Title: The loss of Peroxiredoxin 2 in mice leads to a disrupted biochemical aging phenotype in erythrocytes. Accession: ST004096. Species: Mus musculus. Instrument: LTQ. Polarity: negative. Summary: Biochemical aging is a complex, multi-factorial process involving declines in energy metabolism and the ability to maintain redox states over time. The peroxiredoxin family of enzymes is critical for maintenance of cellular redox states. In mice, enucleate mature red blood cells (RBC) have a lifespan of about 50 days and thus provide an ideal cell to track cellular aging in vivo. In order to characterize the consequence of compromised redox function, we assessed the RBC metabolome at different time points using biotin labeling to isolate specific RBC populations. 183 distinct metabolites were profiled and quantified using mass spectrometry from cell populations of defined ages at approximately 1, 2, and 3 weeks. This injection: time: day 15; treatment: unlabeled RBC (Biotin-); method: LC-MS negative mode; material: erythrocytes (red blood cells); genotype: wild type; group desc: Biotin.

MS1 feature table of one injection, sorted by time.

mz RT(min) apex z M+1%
350.8 6.28 3.4e3 - -
504.5 6.28 2.5e3 - -
156.2 6.29 3.8e3 - -
412.6 6.29 3.7e3 - -
805.4 6.29 2.1e3 - -
353.4 6.30 3.7e3 - -
147.1 6.30 1.0e4 - -
251.0 6.30 8.9e3 - -
326.6 6.30 6.4e3 - -
351.5 6.30 3.5e3 - -
334.6 6.31 9.7e3 - -
273.1 6.31 5.5e3 - -
288.1 6.31 3.3e3 - -
498.5 6.31 2.7e3 - -
484.7 6.31 2.1e3 - -
522.6 6.31 1.8e3 - -
519.5 6.31 1.5e3 - -
328.7 6.32 1.3e4 - -
242.3 6.32 1.2e4 - -
399.0 6.32 1.1e4 - -
401.2 6.32 8.9e3 1 33
280.5 6.32 8.6e3 - -
305.2 6.32 3.9e3 - -
324.8 6.32 3.9e3 - -
337.1 6.32 3.6e3 - -
474.2 6.32 3.3e3 - -
394.6 6.32 2.7e3 - -
387.9 6.32 2.7e3 - -
524.6 6.32 2.7e3 - -
488.3 6.32 2.6e3 - -
424.5 6.32 2.4e3 - -
437.7 6.32 2.0e3 - -
501.7 6.32 1.8e3 - -
476.1 6.32 1.5e3 - -
543.1 6.32 1.3e3 - -
102.2 6.32 1.4e4 - -
462.5 6.32 3.5e3 - -
490.7 6.32 3.5e3 1 44
429.4 6.32 3.1e3 - -
425.6 6.32 2.6e3 - -
304.3 6.32 2.5e3 - -
432.3 6.32 2.4e3 - -
368.9 6.32 2.3e3 - -
503.4 6.32 2.2e3 - -
463.1 6.32 2.2e3 - -
494.0 6.32 2.1e3 - -
435.5 6.32 1.7e3 - -
683.7 6.32 1.6e3 - -
563.4 6.32 1.5e3 - -
465.4 6.32 1.4e3 - -
338.3 6.33 7.1e3 - -
440.5 6.33 6.5e3 - -
385.2 6.33 5.2e3 - -
386.7 6.33 4.9e3 - -
363.3 6.33 4.4e3 - -
502.2 6.33 3.6e3 - -
265.2 6.33 3.4e3 - -
480.7 6.33 3.0e3 - -
411.6 6.33 2.7e3 - -
535.5 6.33 2.5e3 - -
456.4 6.33 2.2e3 - -
389.8 6.33 2.2e3 - -
323.4 6.33 1.8e3 - -
613.1 6.33 1.8e3 - -
758.0 6.33 1.7e3 - -
672.7 6.33 1.6e3 - -
336.1 6.33 1.5e3 - -
418.4 6.34 7.4e3 - -
461.1 6.34 3.8e3 - -
314.2 6.34 3.8e3 - -
385.8 6.34 2.9e3 - -
431.0 6.34 2.6e3 - -
355.5 6.34 2.5e3 - -
568.6 6.34 2.1e3 - -
529.7 6.34 1.7e3 - -
642.6 6.34 1.3e3 - -
252.5 6.35 1.1e4 - -
136.2 6.35 9.6e3 - -
439.9 6.35 4.1e3 - -
343.5 6.35 3.4e3 - -
396.9 6.35 3.2e3 - -
377.4 6.35 3.2e3 - -
216.3 6.35 2.8e3 - -
629.3 6.35 2.5e3 - -
110.2 6.35 2.5e3 - -
468.8 6.35 2.1e3 - -
457.8 6.35 2.0e3 - -
486.6 6.35 2.0e3 - -
290.4 6.35 1.8e3 - -
594.7 6.35 1.6e3 - -
567.6 6.35 1.6e3 - -
585.5 6.35 1.5e3 - -
531.6 6.35 1.4e3 - -
329.1 6.35 8.4e3 - -
342.5 6.35 3.8e3 - -
422.9 6.35 3.3e3 - -
274.2 6.35 3.3e3 - -
401.8 6.35 2.8e3 - -
427.2 6.35 2.5e3 - -
451.7 6.35 2.5e3 - -
347.1 6.35 2.4e3 - -
500.7 6.35 2.4e3 - -
623.8 6.35 1.8e3 - -
516.2 6.35 1.6e3 - -
606.4 6.35 1.6e3 - -
577.7 6.35 1.3e3 - -
416.9 6.36 6.2e3 - -
258.4 6.36 5.3e3 - -
362.9 6.36 4.3e3 - -
236.2 6.36 3.5e3 - -
447.5 6.36 3.5e3 - -
429.0 6.36 3.4e3 - -
482.1 6.36 2.7e3 - -
460.0 6.36 2.6e3 - -
437.5 6.36 2.2e3 - -
448.6 6.36 2.1e3 - -
721.6 6.36 1.8e3 - -
575.5 6.36 1.5e3 - -
302.4 6.37 4.7e3 - -
379.7 6.37 4.6e3 - -
507.1 6.37 2.4e3 - -
430.0 6.37 2.4e3 - -
564.7 6.37 2.0e3 - -
292.3 6.37 1.9e3 - -
650.4 6.37 1.9e3 - -
395.4 6.38 5.6e3 - -
251.5 6.38 4.6e3 - -
202.2 6.38 4.1e3 - -
217.1 6.38 4.0e3 - -
371.9 6.38 3.9e3 - -
482.9 6.38 2.6e3 - -
289.1 6.38 2.5e3 - -
488.7 6.38 2.4e3 - -
504.7 6.38 2.3e3 - -
477.2 6.38 2.3e3 - -
462.0 6.38 2.0e3 - -
276.1 6.38 1.9e3 - -
651.9 6.38 1.8e3 - -
403.0 6.38 1.8e3 - -
450.9 6.38 1.6e3 - -
808.8 6.38 1.4e3 - -
580.8 6.38 1.4e3 - -
428.0 6.38 4.4e3 - -
414.3 6.38 3.1e3 - -
375.6 6.38 2.7e3 - -
439.4 6.38 2.6e3 - -
431.8 6.38 2.5e3 - -
376.7 6.38 2.3e3 - -
382.9 6.38 2.0e3 - -
445.0 6.38 1.9e3 - -
494.5 6.38 1.8e3 - -
678.3 6.38 1.6e3 - -
490.9 6.38 1.4e3 - -
250.6 6.39 7.9e3 - -
212.2 6.39 7.7e3 - -
300.3 6.39 4.4e3 - -
502.7 6.39 3.7e3 - -
237.2 6.39 3.5e3 - -
363.2 6.39 3.4e3 - -
357.7 6.39 3.1e3 - -
501.5 6.39 2.7e3 - -
438.9 6.39 2.6e3 - -
344.0 6.39 2.2e3 - -
546.5 6.39 2.0e3 - -
391.1 6.39 1.9e3 - -
604.3 6.39 1.7e3 1 49
257.3 6.40 9.8e3 - -
356.7 6.40 7.3e3 - -
398.7 6.40 4.3e3 - -
371.2 6.40 3.2e3 - -
396.3 6.40 3.0e3 - -
156.1 6.40 2.7e3 - -
341.3 6.40 2.2e3 - -
466.6 6.40 2.0e3 - -
354.2 6.40 2.0e3 - -
454.4 6.40 1.9e3 - -
562.6 6.40 1.7e3 - -
508.4 6.40 1.7e3 - -
612.7 6.40 1.4e3 - -
378.5 6.40 4.8e3 - -
418.2 6.40 3.2e3 - -
344.9 6.40 3.2e3 - -
428.6 6.40 3.1e3 - -
524.0 6.40 2.6e3 - -
435.4 6.40 2.1e3 - -
355.1 6.40 1.9e3 - -
407.2 6.40 1.8e3 - -
464.2 6.40 1.7e3 - -
346.1 6.40 1.7e3 - -
249.3 6.41 4.0e3 - -
408.7 6.41 3.9e3 - -
459.2 6.41 2.9e3 - -
329.6 6.41 2.9e3 - -
475.6 6.41 2.0e3 - -
389.0 6.41 1.7e3 - -
681.2 6.41 1.5e3 - -
412.8 6.42 3.3e3 - -
335.4 6.42 2.5e3 - -
512.8 6.42 2.4e3 - -
275.2 6.42 2.0e3 - -
